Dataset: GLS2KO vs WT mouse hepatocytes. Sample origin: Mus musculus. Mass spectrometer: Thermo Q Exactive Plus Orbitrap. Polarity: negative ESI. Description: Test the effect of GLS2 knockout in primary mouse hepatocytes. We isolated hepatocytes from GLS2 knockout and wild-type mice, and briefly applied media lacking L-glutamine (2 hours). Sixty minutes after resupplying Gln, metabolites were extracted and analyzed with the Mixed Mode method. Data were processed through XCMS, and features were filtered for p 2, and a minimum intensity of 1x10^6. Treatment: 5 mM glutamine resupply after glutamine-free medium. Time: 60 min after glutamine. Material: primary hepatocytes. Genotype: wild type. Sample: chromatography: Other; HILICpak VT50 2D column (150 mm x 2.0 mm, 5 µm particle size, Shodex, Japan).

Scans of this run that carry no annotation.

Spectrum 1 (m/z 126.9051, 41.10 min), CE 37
126.9052|100

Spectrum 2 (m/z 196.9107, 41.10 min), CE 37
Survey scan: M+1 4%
56.7589|4; 72.4045|7; 72.7207|5; 82.7096|5; 126.9051|100; 183.8029|5; 196.9110|11

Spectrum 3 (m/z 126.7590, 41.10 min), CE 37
126.9052|100; 127.0493|1

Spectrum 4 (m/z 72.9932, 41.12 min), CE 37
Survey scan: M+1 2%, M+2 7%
61.2412|81; 72.9932|100

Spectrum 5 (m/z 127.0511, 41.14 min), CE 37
126.9052|100

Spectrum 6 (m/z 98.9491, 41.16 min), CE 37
79.7009|2; 82.9543|3; 89.7018|2; 98.9490|100

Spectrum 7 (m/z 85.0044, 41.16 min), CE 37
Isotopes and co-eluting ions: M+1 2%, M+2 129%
57.3529|69; 82.6055|61; 85.0044|100

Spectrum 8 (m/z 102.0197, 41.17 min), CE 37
52.5456|92; 55.2385|100; 70.9324|84; 81.5799|91; 86.9496|97

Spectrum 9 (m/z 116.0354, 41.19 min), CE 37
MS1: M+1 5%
51.3514|85; 51.8892|85; 58.7332|100; 65.7243|90; 66.2617|90; 72.6183|94

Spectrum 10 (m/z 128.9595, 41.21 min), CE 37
72.5978|100; 88.0897|46; 99.7251|54; 100.6990|50; 104.7498|50

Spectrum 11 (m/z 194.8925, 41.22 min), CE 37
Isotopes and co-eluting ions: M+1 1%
126.9051|100; 194.8931|3

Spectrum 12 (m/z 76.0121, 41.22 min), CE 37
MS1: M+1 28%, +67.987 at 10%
52.1530|20; 72.5469|40; 72.5505|21; 73.9905|23; 76.0120|100

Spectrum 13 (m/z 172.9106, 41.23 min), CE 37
75.0089|100; 154.9474|35

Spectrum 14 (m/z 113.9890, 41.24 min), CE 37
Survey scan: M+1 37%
53.0720|77; 54.9233|82; 55.9773|82; 56.9094|78; 66.8800|85; 68.0241|100; 71.0090|78; 83.8981|79; 83.9037|79; 92.0089|81; 97.1095|81; 98.0356|95; 100.1316|76; 107.9001|99

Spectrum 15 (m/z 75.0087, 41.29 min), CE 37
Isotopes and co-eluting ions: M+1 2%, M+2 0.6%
72.9932|6; 75.0088|100

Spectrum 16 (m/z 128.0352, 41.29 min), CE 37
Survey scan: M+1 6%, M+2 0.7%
66.5671|11; 77.5112|12; 87.0603|12; 128.0353|100

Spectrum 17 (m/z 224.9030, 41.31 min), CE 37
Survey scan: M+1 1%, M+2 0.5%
126.9051|100; 224.9029|4

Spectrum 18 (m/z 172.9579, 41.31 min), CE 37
75.0089|100; 154.9476|32

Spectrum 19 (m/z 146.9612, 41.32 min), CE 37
66.3796|85; 69.3749|82; 100.3628|89; 107.2971|100; 109.1531|89; 110.2325|90; 141.3206|84

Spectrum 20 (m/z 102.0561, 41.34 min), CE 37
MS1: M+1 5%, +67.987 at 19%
53.2043|29; 53.3588|30; 55.1138|35; 56.5971|28; 70.9783|89; 70.9823|100; 92.6611|33

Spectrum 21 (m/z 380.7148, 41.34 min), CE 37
109.0287|4; 126.9051|100; 237.1302|4; 315.1108|4; 332.3740|4; 367.0310|4; 380.7130|9

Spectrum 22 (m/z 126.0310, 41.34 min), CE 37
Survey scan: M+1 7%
54.1044|82; 64.0123|81; 77.2078|91; 102.8059|100; 111.5536|84; 113.0303|90; 116.3043|85

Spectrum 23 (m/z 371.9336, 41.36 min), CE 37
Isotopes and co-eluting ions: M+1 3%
71.0101|90; 126.9048|100; 133.9462|13; 226.1488|14; 306.7560|13

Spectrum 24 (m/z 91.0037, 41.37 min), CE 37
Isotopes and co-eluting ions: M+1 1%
50.5103|73; 58.4964|86; 66.8804|82; 67.5689|75; 72.3986|100; 84.9953|92

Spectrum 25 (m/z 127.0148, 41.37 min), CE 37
126.9052|100; 127.0491|1

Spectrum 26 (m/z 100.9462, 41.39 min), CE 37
90.8168|6; 100.9461|100

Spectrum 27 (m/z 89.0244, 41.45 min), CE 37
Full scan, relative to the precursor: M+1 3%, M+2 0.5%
73.2454|7; 89.0245|100

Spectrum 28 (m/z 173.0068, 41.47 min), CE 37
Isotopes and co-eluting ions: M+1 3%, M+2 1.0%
75.0088|100; 154.9476|31

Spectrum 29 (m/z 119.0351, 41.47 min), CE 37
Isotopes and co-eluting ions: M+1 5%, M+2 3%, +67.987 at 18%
72.9932|100; 84.8261|71; 114.0974|58

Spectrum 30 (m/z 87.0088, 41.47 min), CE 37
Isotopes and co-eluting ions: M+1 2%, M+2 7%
50.9759|98; 51.0643|85; 58.3968|97; 63.8568|100; 75.7239|92; 76.2033|85

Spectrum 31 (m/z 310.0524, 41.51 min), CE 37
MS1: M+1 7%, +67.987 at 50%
50.0000|25; 102.0560|100; 170.0438|31; 217.1283|27; 274.9206|29; 279.1508|30

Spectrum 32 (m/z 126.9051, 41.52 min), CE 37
126.9052|100

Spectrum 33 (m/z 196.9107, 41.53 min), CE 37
54.6092|3; 84.3960|3; 90.8307|3; 94.1028|3; 126.9050|100; 196.9112|12

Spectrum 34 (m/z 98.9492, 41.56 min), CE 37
69.5568|2; 71.2484|8; 71.2525|4; 97.3820|2; 98.9491|100

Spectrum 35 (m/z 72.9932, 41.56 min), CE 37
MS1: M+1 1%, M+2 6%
50.0379|100

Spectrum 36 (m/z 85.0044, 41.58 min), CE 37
52.2204|100

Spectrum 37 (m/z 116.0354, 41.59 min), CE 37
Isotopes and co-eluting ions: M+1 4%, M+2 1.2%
53.7104|84; 65.6398|79; 69.8590|96; 72.1462|100

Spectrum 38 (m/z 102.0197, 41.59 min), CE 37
58.2005|74; 69.7364|100; 73.2668|78; 78.2512|78; 99.3733|79

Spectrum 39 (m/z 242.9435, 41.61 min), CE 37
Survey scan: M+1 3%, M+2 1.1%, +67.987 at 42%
66.0609|5; 118.9665|10; 146.9614|46; 174.9559|100; 204.1823|6

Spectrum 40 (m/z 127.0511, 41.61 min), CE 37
126.9051|100

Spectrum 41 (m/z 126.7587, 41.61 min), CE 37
126.9052|100

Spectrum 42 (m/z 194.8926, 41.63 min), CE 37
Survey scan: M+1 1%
126.9052|100; 194.8929|5

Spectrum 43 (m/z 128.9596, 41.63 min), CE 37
70.1908|100; 99.7186|90; 114.6149|91

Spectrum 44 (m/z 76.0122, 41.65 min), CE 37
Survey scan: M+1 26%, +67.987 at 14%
53.4624|18; 62.1286|16; 63.3461|17; 65.8882|15; 66.7484|17; 69.2185|15; 76.0122|100

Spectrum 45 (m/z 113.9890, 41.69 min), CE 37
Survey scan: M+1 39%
50.2170|63; 50.6829|61; 63.6760|67; 72.5976|100; 77.4073|63; 80.0070|60; 92.1436|60

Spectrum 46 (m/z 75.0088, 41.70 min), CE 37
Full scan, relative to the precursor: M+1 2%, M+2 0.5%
72.9931|8; 75.0088|100

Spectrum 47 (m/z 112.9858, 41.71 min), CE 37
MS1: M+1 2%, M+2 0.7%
61.7964|67; 72.3801|100; 82.9326|63; 109.3968|62

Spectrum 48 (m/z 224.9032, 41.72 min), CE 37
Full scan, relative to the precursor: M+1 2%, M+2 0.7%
126.9052|100; 224.9039|5

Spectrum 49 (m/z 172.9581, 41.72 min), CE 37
75.0088|100; 154.9476|37; 172.9586|3

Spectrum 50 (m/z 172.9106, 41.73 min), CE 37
75.0088|100; 119.9882|2; 134.9360|2; 154.9477|34

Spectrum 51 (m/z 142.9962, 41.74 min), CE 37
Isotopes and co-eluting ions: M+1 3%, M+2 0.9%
60.2142|5; 72.0749|10; 72.6486|5; 73.4103|6; 75.0089|100; 115.7521|6

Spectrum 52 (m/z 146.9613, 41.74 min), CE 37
59.7088|98; 82.3101|98; 109.4301|92; 123.1399|100

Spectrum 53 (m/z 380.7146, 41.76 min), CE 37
51.2316|5; 55.6693|5; 60.2862|4; 63.6671|5; 72.4188|8; 92.3554|5; 126.9052|100; 180.7735|4; 380.7146|9

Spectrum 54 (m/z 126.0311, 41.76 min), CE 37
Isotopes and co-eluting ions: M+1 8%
52.8574|97; 55.7555|100; 64.7744|91; 66.6992|88; 66.7058|85

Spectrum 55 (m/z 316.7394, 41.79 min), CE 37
57.9106|2; 112.9862|13; 126.9052|25; 316.7399|100

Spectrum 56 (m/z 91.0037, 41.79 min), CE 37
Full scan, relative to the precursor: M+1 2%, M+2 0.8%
69.6750|45; 72.4004|100; 84.5992|45

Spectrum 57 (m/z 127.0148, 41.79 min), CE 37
126.9051|100; 127.0515|1

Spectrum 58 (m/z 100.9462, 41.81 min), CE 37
50.5195|8; 66.9863|7; 78.5204|8; 100.9462|100

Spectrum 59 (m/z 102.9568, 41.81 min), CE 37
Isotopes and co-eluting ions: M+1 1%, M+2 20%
50.0186|71; 51.0726|76; 55.4899|88; 57.6748|90; 76.6124|89; 80.2041|79; 86.7827|100; 97.5746|87

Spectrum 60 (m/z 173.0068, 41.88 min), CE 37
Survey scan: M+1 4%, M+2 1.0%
75.0088|100; 154.9476|36

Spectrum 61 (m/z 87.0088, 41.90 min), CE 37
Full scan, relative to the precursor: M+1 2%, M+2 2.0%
57.3554|85; 83.3409|100

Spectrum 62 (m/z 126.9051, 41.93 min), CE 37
126.9050|100

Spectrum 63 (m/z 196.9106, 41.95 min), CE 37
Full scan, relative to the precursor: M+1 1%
52.4140|3; 56.1324|3; 57.4850|3; 70.4521|3; 84.6589|3; 84.9050|3; 113.8091|3; 126.9049|100; 196.9111|15

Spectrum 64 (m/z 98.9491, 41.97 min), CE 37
50.8258|2; 58.6738|2; 72.1150|5; 86.2018|2; 93.5876|2; 98.9491|100

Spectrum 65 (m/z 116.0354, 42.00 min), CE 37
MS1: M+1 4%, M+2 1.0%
52.6305|100; 55.3238|85; 69.5863|80; 81.8611|93; 83.3332|79; 96.5784|96

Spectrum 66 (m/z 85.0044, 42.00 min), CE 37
57.0163|52; 85.0042|100

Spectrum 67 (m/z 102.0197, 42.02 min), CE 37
51.2012|100; 61.3125|93; 61.9008|86; 63.7509|86

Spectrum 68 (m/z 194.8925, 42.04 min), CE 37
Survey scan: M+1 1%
126.9051|100; 194.8929|4

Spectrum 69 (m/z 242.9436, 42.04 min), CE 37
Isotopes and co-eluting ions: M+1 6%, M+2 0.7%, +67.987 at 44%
71.2845|33; 81.2003|6; 84.7672|6; 118.9667|10; 126.4788|6; 146.9614|62; 162.5432|6; 174.9563|100

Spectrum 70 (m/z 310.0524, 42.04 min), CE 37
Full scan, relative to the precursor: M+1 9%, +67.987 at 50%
70.0298|51; 102.0560|85; 170.0437|100; 180.9938|56; 236.0665|49

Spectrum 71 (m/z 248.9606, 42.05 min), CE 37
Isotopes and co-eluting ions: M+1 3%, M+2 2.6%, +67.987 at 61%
60.7892|6; 64.7010|7; 69.3154|8; 71.6763|28; 98.9491|11; 112.9860|100; 145.1791|7

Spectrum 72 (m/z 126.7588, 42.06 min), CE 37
126.9051|100

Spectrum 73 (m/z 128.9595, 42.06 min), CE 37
60.2457|86; 61.5051|87; 76.5852|90; 110.1056|100

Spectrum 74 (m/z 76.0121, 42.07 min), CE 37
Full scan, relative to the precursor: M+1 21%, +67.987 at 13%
53.8989|23; 73.8256|24; 76.0124|100

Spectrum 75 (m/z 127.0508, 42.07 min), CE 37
126.9050|100

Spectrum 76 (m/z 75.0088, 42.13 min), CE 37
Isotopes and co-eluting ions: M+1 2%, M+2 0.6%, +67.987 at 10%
72.9931|8; 75.0088|100

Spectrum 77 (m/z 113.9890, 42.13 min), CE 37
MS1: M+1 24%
68.0438|22; 71.0133|100; 81.7437|22; 88.9116|24; 89.3576|25; 93.4468|22; 94.7001|22

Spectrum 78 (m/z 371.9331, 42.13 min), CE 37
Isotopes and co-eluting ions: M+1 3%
53.5040|15; 62.1565|17; 71.0840|14; 126.9050|100; 245.2203|19; 303.5804|15

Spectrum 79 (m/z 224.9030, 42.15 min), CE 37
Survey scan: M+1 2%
126.9049|100

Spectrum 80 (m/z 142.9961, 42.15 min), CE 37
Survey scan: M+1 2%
65.0044|7; 75.0088|100; 78.0773|6; 93.9845|6

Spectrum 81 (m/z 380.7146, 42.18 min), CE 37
70.0417|4; 86.0244|4; 93.0146|4; 118.9480|4; 126.9051|100; 146.1141|4; 150.0649|4; 160.9685|5; 270.3131|4; 366.3593|5

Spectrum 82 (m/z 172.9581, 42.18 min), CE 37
75.0087|100; 100.1329|2; 154.9478|33

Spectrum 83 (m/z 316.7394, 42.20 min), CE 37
72.0748|5; 112.9859|16; 126.9050|26; 127.0400|2; 316.7394|100

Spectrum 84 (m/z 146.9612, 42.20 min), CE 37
53.7012|44; 57.4574|48; 72.4181|100; 94.1799|50; 116.9171|43; 124.7693|42

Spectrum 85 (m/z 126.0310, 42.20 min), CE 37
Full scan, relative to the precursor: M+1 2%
66.7272|76; 71.1634|100; 78.8382|70; 79.6105|86; 118.4195|78

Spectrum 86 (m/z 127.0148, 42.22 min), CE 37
126.9051|100

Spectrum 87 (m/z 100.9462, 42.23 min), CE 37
59.9297|7; 73.0031|9; 83.9875|8; 100.9461|100

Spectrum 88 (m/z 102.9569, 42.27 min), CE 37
53.7024|100; 74.6960|98

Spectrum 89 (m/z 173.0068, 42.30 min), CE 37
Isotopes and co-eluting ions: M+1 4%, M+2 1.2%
72.5408|2; 75.0088|100; 154.9475|37

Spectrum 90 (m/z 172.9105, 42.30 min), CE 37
75.0087|100; 76.9701|2; 133.0691|2; 154.9474|29

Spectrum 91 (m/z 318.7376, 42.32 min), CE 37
53.1031|4; 56.8636|4; 58.6760|4; 72.5594|6; 87.0839|4; 105.5804|4; 126.9051|20; 318.7376|100
